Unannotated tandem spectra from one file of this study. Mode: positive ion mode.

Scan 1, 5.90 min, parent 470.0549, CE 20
      M/Z      Int.
 257.0449     10000
 257.0698       740
 274.0312       374
 275.0312       487
 275.0555      1661
 275.0815       612
 293.9927       509
 294.0670       394
 330.0652      6743
 348.0769       451
 372.1126       586
 390.0764       967
 390.1239       547
 446.9757       399

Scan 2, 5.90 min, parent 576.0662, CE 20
      M/Z      Int.
 251.0427      1315
 263.9957      4182
 275.9956      1328
 291.9904      1488
 299.9955      1040
 303.9911       767
 306.0064       905
 319.9855      1459
 361.9964      1201
 380.0067      6064
 398.0171      2932
 400.0340      2222
 418.0448     10000
 427.0186      1222

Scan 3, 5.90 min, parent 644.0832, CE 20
      M/Z      Int.
 197.0673       497
 227.0795       514
 287.9848       897
 368.0671       633
 384.0620      2576
 386.0773      2805
 402.0724      5752
 404.0882       970
 420.0823       667
 431.0736       669
 448.0222      4321
 449.0846      1455
 466.0339     10000
 484.0457      1274

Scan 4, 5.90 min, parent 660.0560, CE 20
      M/Z      Int.
 132.0445       303
 134.0601       629
 382.0236       397
 384.0395      3486
 384.0667       428
 400.0349      5181
 402.0501      6167
 402.0783       408
 418.0453      1770
 447.0465     10000
 463.9963      1593
 465.0568      4829
 482.0070       802
 580.0997       464

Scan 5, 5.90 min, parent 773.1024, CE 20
      M/Z      Int.
 160.1778       374
 178.2250       701
 279.1112       362
 303.9793       414
 322.0231       469
 364.0336      2218
 382.0449      4714
 400.0539       568
 443.9926       481
 456.9882       360
 462.0020       522
 497.0869     10000
 515.0977      1023
 560.0936       877

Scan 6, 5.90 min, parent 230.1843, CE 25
      M/Z      Int.
  98.0598       446
 100.0754       472
 124.0386       226
 125.1065      3455
 126.0905      6724
 143.1169      1371
 185.1271     10000

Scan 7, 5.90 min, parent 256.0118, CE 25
      M/Z      Int.
 112.0509      2976
 140.9848      2454
 143.0005      6807
 161.0110      2810
 164.0008      3120
 170.9955      2324
 172.9747      1247
 186.9904      2009
 189.0060     10000
 189.0436       797
 190.9852      1232
 214.9853      1400
 232.9960      1998
 251.0065      2195

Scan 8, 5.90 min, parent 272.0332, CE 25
      M/Z      Int.
 143.0277       671
 161.9851       743
 179.9957     10000
 189.9801      3647
 198.0061       661
 203.0118      6172
 207.9907      9736
 221.0226       289
 224.0230       357
 226.0011       276
 230.0134       430
 231.0067      2847
 249.0172       417
 272.0367       346

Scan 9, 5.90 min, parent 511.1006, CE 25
      M/Z      Int.
 152.0320       253
 178.2288       289
 206.0245       360
 252.0736       242
 335.0679     10000
 511.1033       338

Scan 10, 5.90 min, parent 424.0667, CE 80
      M/Z      Int.
  56.9650      9111
  84.9599      5459
 126.9705      2124
 128.9861      1620
 132.0446      2496
 144.9810      6060
 160.0072      1672
 162.9916      4099
 168.9933      1736
 178.0177     10000
 180.0334      8584
 196.0283      4119
 198.0440      3481
 224.0233      1947

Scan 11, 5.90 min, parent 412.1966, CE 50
      M/Z      Int.
  56.9643       735
  70.0645       383
  84.0802       399
 100.0752     10000
 101.0784       378
 114.0658       539
 131.0009       378
 155.0012       723
 157.0168       339
 169.1331       832
 171.0325       986
 173.0118       564
 189.0430       376
 215.0224       315

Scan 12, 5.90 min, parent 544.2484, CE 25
      M/Z      Int.
 148.1123      4246
 166.1228     10000

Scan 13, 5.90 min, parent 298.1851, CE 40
      M/Z      Int.
  86.0712       301
 114.0656     10000
 125.1065       425
 126.0905      1597
 143.1169       241
 185.1271       381

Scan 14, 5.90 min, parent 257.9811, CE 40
      M/Z      Int.
  56.9650      2050
  62.9820      9043
 125.9362      4431
 134.0129      2090
 142.9803      6128
 144.9959      3345
 174.0440      3311
 188.0598     10000
 189.0436      1757
 190.0470      4111
 190.0752      2238
 192.0547      2162
 206.0704      3267
 234.0653      2971

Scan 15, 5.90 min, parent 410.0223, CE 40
      M/Z      Int.
  56.9649       209
 153.0225      1345
 171.0331     10000
 189.0437      5625
 197.0125       688
 206.0127       370
 207.0542       379
 215.0229      3904
 224.0232       534
 233.0335       986
 234.1128       239
 286.0753       229

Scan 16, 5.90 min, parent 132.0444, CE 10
      M/Z      Int.
 104.0497        96
 132.0444     10000

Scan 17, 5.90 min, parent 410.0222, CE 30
      M/Z      Int.
 153.0225       654
 171.0331      5122
 189.0437      2896
 197.0124      1323
 215.0229     10000
 224.0233       393
 233.0335      2522
 234.0759       237
 234.1128       345
 286.0753      1521
 287.9852       295
 294.9608       222
 304.0859       668
 330.0652      1656

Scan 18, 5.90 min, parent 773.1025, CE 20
      M/Z      Int.
 303.9800       384
 304.0128       365
 322.0237       319
 346.0239       240
 364.0344      2142
 382.0449      4905
 400.0556       658
 443.9909       405
 462.0022       654
 497.0872     10000
 515.0979      1676
 560.0946       694

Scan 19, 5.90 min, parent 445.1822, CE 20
      M/Z      Int.
 233.0699       143
 248.0345       162
 266.0451       177
 311.9966       301
 323.1606       244
 324.0307       133
 330.0072       372
 340.0257        51
 359.0287        91
 385.0169       104
 403.0273       121
 427.1715       730
 445.1821     10000

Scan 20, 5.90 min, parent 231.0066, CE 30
      M/Z      Int.
  84.0811       427
  86.0967       231
 152.9848       310
 161.9851       500
 170.9954       334
 178.9879       387
 179.9957     10000
 194.0114       219
 198.0063       648
 207.9907       378

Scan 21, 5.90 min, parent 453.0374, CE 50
      M/Z      Int.
  56.9643       701
 153.0219      1757
 171.0325     10000
 172.0358       399
 189.0431      4146
 197.0118       775
 207.0536       226
 215.0224      2720
 233.0329       489

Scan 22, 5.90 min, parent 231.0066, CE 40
      M/Z      Int.
  56.9650       407
  57.9350       243
  84.0811       973
 104.0497       212
 116.9721       247
 132.0447       661
 152.9848      1842
 160.9851       344
 161.9850       451
 170.9953      2128
 178.9879      3005
 179.9957     10000
 194.0111       220
 198.0063       656

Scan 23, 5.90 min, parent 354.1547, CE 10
      M/Z      Int.
 354.0875       231
 354.1547     10000

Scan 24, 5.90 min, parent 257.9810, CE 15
      M/Z      Int.
  62.9819      1815
 125.9360       656
 126.9438       367
 166.0241       591
 194.0190      9468
 216.0545       539
 217.0063       296
 234.0649       276
 234.9909       282
 240.1958       260
 257.9809     10000

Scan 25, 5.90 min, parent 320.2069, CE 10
      M/Z      Int.
 320.0761       130
 320.1131        96
 320.1327       201
 320.2068     10000

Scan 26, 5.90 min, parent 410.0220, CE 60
      M/Z      Int.
  56.9649      3835
  84.0808       390
 132.0444       302
 146.9965       257
 153.0224      1821
 169.0174       439
 171.0329     10000
 178.0176       379
 180.0333       356
 187.0278       244
 189.0435      5181
 197.0122       292
 207.0540       353
 215.0229       340

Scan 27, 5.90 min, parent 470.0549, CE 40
      M/Z      Int.
  70.0653       281
 153.0225       983
 171.0332      7842
 189.0438      4519
 197.0126      1521
 213.0550      2089
 215.0231     10000
 231.0658       922
 233.0337      2605
 239.0596       641
 257.0452      1838
 257.0700       689
 286.0755       991
 330.0657       688

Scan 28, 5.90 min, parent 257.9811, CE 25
      M/Z      Int.
  62.9819      4363
 114.0663       410
 125.9361      3025
 144.9957       751
 155.0344       951
 166.0242      2173
 172.9905       388
 193.9905       801
 194.0191     10000
 216.0546      1791
 234.0653       797
 235.0055       450
 240.0983       602
 257.9809      2847

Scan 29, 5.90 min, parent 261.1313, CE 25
      M/Z      Int.
  70.0654       149
 136.0760       211
 139.0297        63
 175.0263       151
 187.0282        60
 193.0369       101
 195.0136        79
 196.9887       166
 215.0821       100
 217.0767       220
 217.1172        85
 219.0159        73
 233.0922       136
 261.1315     10000

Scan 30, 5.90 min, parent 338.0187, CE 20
      M/Z      Int.
 199.0968       267
 253.0022      4456
 258.1128       795
 268.9971      2935
 271.0128      3298
 287.0077      2450
 293.9919       735
 296.9920     10000
 315.0026      9077

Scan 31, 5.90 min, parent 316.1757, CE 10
      M/Z      Int.
 201.0100       215
 252.0563        55
 257.1023       104
 274.0305       197
 298.1410        59
 316.1759     10000

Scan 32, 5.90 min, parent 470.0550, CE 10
      M/Z      Int.
 257.0450     10000
 275.0557      1646
 330.0078       808
 330.0656      4277
 337.0021      9287
 348.0766       245
 349.0393       226
 355.0129       851
 390.0738       234
 390.0984      8115
 390.1244       529
 410.0229      5137
 428.0334       881

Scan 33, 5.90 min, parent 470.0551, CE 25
      M/Z      Int.
 178.2276       221
 197.0132       374
 213.0550       816
 215.0230      1840
 231.0654       540
 233.0340       260
 257.0450     10000
 257.0691       385
 275.0557      1865
 275.0806       348
 286.0756       240
 293.9922       406
 330.0655      7671
 348.0761       888

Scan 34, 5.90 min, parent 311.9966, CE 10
      M/Z      Int.
 180.0881      2710
 206.0125      1169
 220.0043       537
 224.0231      1830
 230.0237      2207
 232.0059       946
 248.0006       657
 248.0343     10000
 250.0149      1476
 266.0449      7510
 269.9745       985
 287.9849      1820
 288.9880       410
 311.9962      9971

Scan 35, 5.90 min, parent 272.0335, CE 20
      M/Z      Int.
  62.0603       345
 161.9856       388
 179.9958      3855
 189.9802      3701
 198.0066       307
 203.0118      9849
 207.9908     10000
 220.9060       342
 221.0223       322
 224.0228       263
 231.0067      9404
 248.9011       450
 249.0173      1868
 272.0372       345

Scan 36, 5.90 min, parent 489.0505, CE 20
      M/Z      Int.
 224.0230       852
 269.9748       833
 287.9850      2064
 350.9922       634
 359.0663       702
 368.0674       580
 384.0620      4131
 386.0776      3696
 402.0725     10000
 404.0885      1270
 420.0833      1317
 448.0228      3901
 466.0343      9575
 484.0452      1221

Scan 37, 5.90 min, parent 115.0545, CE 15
      M/Z      Int.
 115.0545     10000

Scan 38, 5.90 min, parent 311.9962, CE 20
      M/Z      Int.
 180.0882      3499
 188.0022       602
 196.9884       513
 204.0093       463
 206.0126      3835
 224.0232     10000
 230.0239      3784
 232.0064       663
 242.0337      2310
 248.0344      6294
 250.0149      1152
 266.0451      4312
 287.9851      2031
 305.9960       475

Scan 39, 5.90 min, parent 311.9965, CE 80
      M/Z      Int.
  56.9649     10000
  58.9328       447
  83.9759      4146
 101.9864      2188
 110.0350       516
 116.9973       500
 119.9969       964
 132.0445       410
 135.0078       399
 160.0072       544
 178.0176      2678
 180.0333      1421
 196.0281      1154
 198.0440       600

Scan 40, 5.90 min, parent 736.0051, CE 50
      M/Z      Int.
  70.0644     10000
  84.0437       972
  84.0801      4998
  86.0592      1782
 116.0699      3418
 129.1015      3835
 141.0651      1400
 155.0807      1833
 159.0757      1033
 171.0757      1299
 173.0913      1940
 187.0705      1526
 286.1027       993
 286.1392      1486

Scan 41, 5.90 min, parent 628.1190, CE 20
      M/Z      Int.
 156.0424      3218
 219.0494     10000
 237.0600       250
 352.1025       352
 386.0956       320
 450.0568       215
 450.0881       209

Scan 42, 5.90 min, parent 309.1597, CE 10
      M/Z      Int.
 309.1597     10000

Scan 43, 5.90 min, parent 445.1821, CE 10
      M/Z      Int.
 311.9964       142
 330.0073       165
 385.0165        54
 403.0271        60
 445.1818     10000

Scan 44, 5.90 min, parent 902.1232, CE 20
      M/Z      Int.
 304.0128       373
 346.0241       314
 364.0342      1874
 382.0449      3225
 400.0554       463
 450.0346       632
 462.0026       247
 495.0712       429
 497.0870      2852
 513.0820     10000
 515.0964       516
 522.0554       547
 540.0662      1008
 689.1133       483

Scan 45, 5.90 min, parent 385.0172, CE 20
      M/Z      Int.
 188.0022       948
 206.0127      6270
 215.1394      1013
 224.0233     10000
 242.0339      1241
 252.0730       548
 253.0775       844
 269.9746      2979
 287.9852      5215
 305.0876       473
 305.9960       480
 321.0550      6372
 339.0655      5186
 385.0168      2435

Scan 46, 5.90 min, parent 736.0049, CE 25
      M/Z      Int.
  70.0645      9873
 116.0700      6772
 171.0757      1326
 173.0914      1195
 186.0868      1772
 187.0707      2207
 243.1082      1998
 261.1189      2302
 286.1393     10000
 287.1427      1251
 354.1403      1262
 372.1510      2448
 383.1920      4890
 384.1957       873

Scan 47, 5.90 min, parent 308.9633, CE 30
      M/Z      Int.
 113.9639       979
 136.0620      1516
 177.9950       674
 184.0065      2168
 193.9900     10000
 202.0170      1111
 203.9745       540
 205.9900      2335
 212.0006       508
 217.0061       985
 221.9849       834
 224.0008       472
 247.0166       727
 291.0105      2693

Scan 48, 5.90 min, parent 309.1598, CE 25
      M/Z      Int.
 291.1315        75
 309.1597     10000

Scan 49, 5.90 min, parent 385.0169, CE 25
      M/Z      Int.
 188.0022       764
 206.0127      5693
 209.1153       449
 215.1390       858
 224.0232     10000
 236.0554       422
 242.0339      1016
 252.0728       498
 253.0770       583
 269.9745      1268
 287.9849      2469
 305.0872      1880
 321.0546      1763
 339.0654      1353

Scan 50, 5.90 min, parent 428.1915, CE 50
      M/Z      Int.
  58.0645       316
  70.0646       317
  81.0695      1010
  85.0279       478
  98.9836       202
 100.0752       222
 109.0279       242
 123.0436     10000
 124.0468       551
 152.9628       251
 171.0321       310
 191.1063      2729
 192.1097       298

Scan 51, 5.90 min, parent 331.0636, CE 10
      M/Z      Int.
 116.0704       163
 156.0655       125
 191.1065        56
 210.0762        83
 243.0473       105
 251.9929       149
 257.1495       116
 271.0423       117
 289.0532        83
 312.9527        51
 331.0635     10000

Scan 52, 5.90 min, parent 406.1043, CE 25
      M/Z      Int.
 125.0701       406
 151.0859       125
 171.0757      1826
 191.0220       132
 205.0704       386
 230.0808       113
 230.1170      2839
 231.1217       179
 236.0346       605
 259.0122       112
 330.0878       222
 360.0985       519
 373.1241       158
 406.1041     10000

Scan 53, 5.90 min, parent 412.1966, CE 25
      M/Z      Int.
 100.0753      2073
 114.0657       464
 169.1332      8691
 170.1366       565
 215.0223       274
 218.1537      1761
 236.0911       312
 236.1278       295
 236.1642      9829
 237.1679       984
 255.0174      2551
 273.0277       870
 394.1857       664
 412.1962     10000

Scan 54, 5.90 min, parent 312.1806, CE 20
      M/Z      Int.
  60.0794       364
  85.0271       508
 151.0744      2316
 169.0851      1616
 180.0872       823
 248.9000       516
 253.0706       370
 253.1066       631
 266.9109       246
 271.0849       328
 288.9688       246
 289.0593       587
 306.9794       283
 312.1804     10000

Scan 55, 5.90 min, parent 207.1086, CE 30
      M/Z      Int.
  79.0542        71
  84.9596      1379
 102.9698       160
 120.0798        66
 125.9853       168
 143.0514        70
 143.9956       140
 162.0535       114
 167.0549       125
 189.0028        69
 207.1088     10000

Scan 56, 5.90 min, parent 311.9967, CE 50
      M/Z      Int.
  56.9649      3904
  98.9868      1595
 116.9973      2642
 135.0079      1841
 160.0071      1755
 162.0227       798
 178.0176     10000
 180.0333      8843
 180.0881      2720
 180.9933      1278
 196.0282      4373
 198.0438      4221
 206.0125      1896
 224.0231      2737

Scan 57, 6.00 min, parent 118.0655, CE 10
      M/Z      Int.
  91.0546       129
 118.0655     10000

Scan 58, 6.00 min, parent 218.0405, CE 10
      M/Z      Int.
  84.0807        74
  90.0546       306
 100.0753       275
 112.0751      1461
 113.0783        84
 130.0489       566
 144.1006        84
 157.0956       296
 158.0799       355
 172.0412        84
 172.0953      1327
 175.1061       165
 200.0901      1222
 218.0404     10000

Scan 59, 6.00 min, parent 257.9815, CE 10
      M/Z      Int.
  62.9821       427
 126.9438       158
 137.1437        97
 166.0237       104
 178.2282       191
 194.0193      2806
 214.0197        97
 216.0548       128
 217.0065       199
 227.1190       122
 240.0146       189
 240.1232       123
 240.1958       195
 257.9812     10000

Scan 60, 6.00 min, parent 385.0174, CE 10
      M/Z      Int.
  57.9931       109
 181.9368       109
 206.0128       270
 209.0817       142
 224.0231       327
 251.9663       128
 252.0727       190
 253.0813       189
 269.9745       453
 287.9853       751
 319.2617       109
 321.0554      2610
 339.0658      2013
 385.0172     10000

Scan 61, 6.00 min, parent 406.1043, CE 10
      M/Z      Int.
 230.1173       100
 406.1042     10000

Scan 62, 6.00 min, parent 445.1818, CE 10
      M/Z      Int.
 127.0393       840
 178.2281       199
 202.0609       151
 269.0662      1036
 311.9966      1654
 330.0079      1622
 336.3882       173
 348.0173       161
 365.0682       151
 385.0170       868
 403.0264       481
 403.9876       358
 404.0292       183
 445.1819     10000

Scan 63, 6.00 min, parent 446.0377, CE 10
      M/Z      Int.
 249.9913        73
 269.1350       126
 327.0679        55
 347.9545        53
 385.0815        68
 400.0462       119
 401.0535        79
 403.0910       104
 404.0611        89
 405.0485       104
 418.0561        57
 446.0376     10000

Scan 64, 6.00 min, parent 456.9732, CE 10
      M/Z      Int.
 357.9983       485
 359.0058     10000
 360.0087      1165
 377.0160      1537
 397.0587       302
 439.1346       668
 456.9726      9214

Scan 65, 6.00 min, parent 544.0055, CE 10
      M/Z      Int.
 196.0586       773
 197.0665       746
 347.9457      1230
 348.0497       409
 348.9515       367
 350.9909       627
 365.9557      5732
 366.9629      1737
 369.0022       664
 369.0778       787
 446.0375      3945
 447.0427       986
 465.0556       724
 544.0053     10000

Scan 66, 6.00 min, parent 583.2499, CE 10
      M/Z      Int.
 188.0708       800
 205.0970     10000
 348.0688      1153
 370.0507       279

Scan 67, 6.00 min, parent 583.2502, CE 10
      M/Z      Int.
 188.0708       814
 205.0972     10000
 348.0687      1205
 370.0516       414
 408.0645       355

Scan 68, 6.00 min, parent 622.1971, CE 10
      M/Z      Int.
  73.0620       271
 123.0336       262
 162.9723       261
 163.8094       258
 172.2035       264
 188.0710       287
 205.0973     10000
 227.8728       266
 312.8983       255
 350.9977       265
 409.1870      1730
 418.0282       365
 439.9436       263
 618.2538       273

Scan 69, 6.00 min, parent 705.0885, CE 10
      M/Z      Int.
 353.0218       383
 380.0068      2150
 398.0169       493
 529.0549     10000
 705.0871      1682

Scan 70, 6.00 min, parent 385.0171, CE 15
      M/Z      Int.
 188.0028       538
 206.0128      3057
 215.1391       436
 224.0235      4446
 242.0340       473
 251.9650       302
 252.0732       416
 253.0770       434
 269.9748      2460
 287.9855      4583
 305.9965       341
 321.0552      9526
 339.0658      7310
 385.0176     10000

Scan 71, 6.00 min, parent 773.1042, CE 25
      M/Z      Int.
 276.0186       873
 284.0233       363
 294.0290       410
 303.9813       740
 304.0133      2910
 322.0239      1943
 328.0134       928
 346.0240       900
 364.0346      3743
 382.0453     10000
 400.0561      1400
 497.0876      4070
 515.0991       468
 560.0942       348

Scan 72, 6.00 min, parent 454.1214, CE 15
      M/Z      Int.
  60.0675       349
 127.0615      1302
 146.0903       396
 152.0346       364
 227.8544       345
 241.0669       524
 242.0683       340
 253.0945       347
 260.0780       352
 278.0887     10000
 339.0413       566
 340.0195       348
 353.1202       334
 454.1216      4561

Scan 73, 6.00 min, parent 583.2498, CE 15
      M/Z      Int.
 164.9015       215
 188.0707      1726
 205.0971     10000
 257.9799       247
 307.7960       206
 310.1762       208
 328.7583       214
 348.0686      1511
 358.3542       204
 370.0516       374
 385.1163       216
 397.1509       218
 408.0643       739
 483.5568       214

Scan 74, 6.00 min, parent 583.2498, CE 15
      M/Z      Int.
 174.9921       232
 188.0705      1683
 189.8546       206
 205.0972     10000
 257.9807       211
 310.1764       373
 348.0692      1617
 370.0510       438
 408.0654       663
 431.2152       232
 455.2700       214
 515.0965       204
 548.0387       222

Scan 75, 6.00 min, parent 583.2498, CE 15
      M/Z      Int.
 188.0707      1964
 205.0973     10000
 277.0267       217
 310.1757       252
 348.0692      1764
 370.0522       539
 380.0074       281
 408.0639      1179
 450.0478       209

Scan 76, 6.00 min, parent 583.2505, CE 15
      M/Z      Int.
 188.0707      1879
 205.0973     10000
 348.0692       281
 408.0644       583

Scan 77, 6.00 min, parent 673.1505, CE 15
      M/Z      Int.
 172.0374       338
 348.0696     10000
 497.1048      1328

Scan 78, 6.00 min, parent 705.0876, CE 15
      M/Z      Int.
 213.1239       368
 263.9955       244
 353.0222      1753
 361.9967       327
 380.0070     10000
 398.0179      1761
 511.0450       282
 529.0548      7915

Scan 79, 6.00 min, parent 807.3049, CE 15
      M/Z      Int.
 132.0446       757
 143.9035       398
 186.0764      1234
 204.0872     10000
 257.9810       431
 336.1217       385
 365.3769       482
 380.1197       738
 428.1928       743
 429.0435       381
 507.3193       395
 570.2198       689
 730.2670       388
 750.2202       429

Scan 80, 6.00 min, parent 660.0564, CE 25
      M/Z      Int.
 132.0445       530
 134.0603       703
 261.0545       658
 268.9966       511
 376.0968      4917
 382.0231      1107
 384.0389      3936
 400.0338      8184
 402.0494      6016
 404.0394       663
 418.0443      1371
 447.0457     10000
 447.1352       549
 465.0567      3867

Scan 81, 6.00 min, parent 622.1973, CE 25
      M/Z      Int.
  84.8785       276
  90.9489       520
  98.0046       493
 188.0708      6846
 205.0974     10000
 272.7295       276
 277.1999       441
 312.0306       285
 354.7084       431
 358.3923       440
 409.1389       496
 433.0090       504
 455.1044       500

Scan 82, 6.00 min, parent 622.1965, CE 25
      M/Z      Int.
 188.0707      6362
 194.1337       291
 205.0972     10000
 282.1491       211
 315.1332       270
 462.0968       304
 528.2272       303
 580.0571       302
 615.4911       356

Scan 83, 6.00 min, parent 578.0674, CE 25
      M/Z      Int.
 262.0015      2238
 265.9963     10000
 274.0018      1185
 277.9964      3245
 293.9913      4558
 301.9964      2629
 349.0077      1133
 374.0402      1864
 382.0075      2008
 382.0446      1428
 383.0491      1838
 400.0190      1371
 402.0353      3589
 420.0463      2493

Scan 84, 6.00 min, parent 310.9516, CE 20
      M/Z      Int.
 141.0002      1003
 168.9945       337
 171.0325       421
 184.9895       306
 187.0049       583
 212.9843       370
 215.0225       558
 230.9949     10000
 231.9977       537
 249.0057       775
 266.0815       276

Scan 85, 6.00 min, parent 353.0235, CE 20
      M/Z      Int.
 206.0129      2744
 220.0044       786
 224.0236      4041
 230.0242      3877
 232.0044      1447
 242.0342       789
 247.9993       479
 248.0348     10000
 250.0151      2281
 266.0454      7729
 269.9752       950
 287.9855      1821
 311.9968      3855
 330.0075      5342

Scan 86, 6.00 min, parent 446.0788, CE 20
      M/Z      Int.
  83.9236       330
  87.0697       341
 116.9915       372
 130.0493       366
 145.1396       312
 171.0874       302
 222.0113       372
 233.0702      7754
 251.0807      1758
 294.0059       374
 314.0350       419
 360.0303       822
 360.9388       371
 446.0804     10000

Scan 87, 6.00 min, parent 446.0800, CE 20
      M/Z      Int.
  54.0548       123
  58.0652       135
 119.9552       116
 134.0594       123
 149.1579       113
 233.0698      2192
 251.0809       549
 313.0281       138
 360.0283       135
 366.0401       238
 382.1176       166
 430.0880       172
 440.8459       127
 446.0794     10000

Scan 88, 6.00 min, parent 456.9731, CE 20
      M/Z      Int.
 200.9841       779
 242.9948      2129
 254.9948       565
 266.9947       336
 270.9896       515
 273.0054       540
 278.9948      4038
 297.0054      1072
 298.9835       438
 322.9847      1061
 340.9952       989
 359.0058     10000
 360.0086      1146
 377.0161       413

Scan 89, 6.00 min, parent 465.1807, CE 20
      M/Z      Int.
  98.0602      9614
 122.0270      1536
 164.0377     10000
 188.0703      1005
 205.0973       872
 217.0268      1146
 251.0424       831
 252.0401      5317
 261.0167      1212
 261.0901      2866
 279.0276      1083
 289.0706      1213
 333.0858      1337
 404.0902       949

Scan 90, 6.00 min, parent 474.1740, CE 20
      M/Z      Int.
  58.0653     10000
  86.9980       344
 178.2273       594
 189.0871      3511
 237.0910       330
 267.1013      1050
 278.9702       504
 298.1127       394
 298.1440      4705
 394.0703      1107
 395.0684       838
 410.0542       416
 414.0149       420
 474.1739      2585

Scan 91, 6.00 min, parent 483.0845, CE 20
      M/Z      Int.
 106.8886       217
 212.9050       202
 270.0772     10000
 307.1296       226
 330.0059       207
 386.0192       262
 404.0300       249
 438.9279       229

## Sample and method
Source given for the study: Homo sapiens
Study: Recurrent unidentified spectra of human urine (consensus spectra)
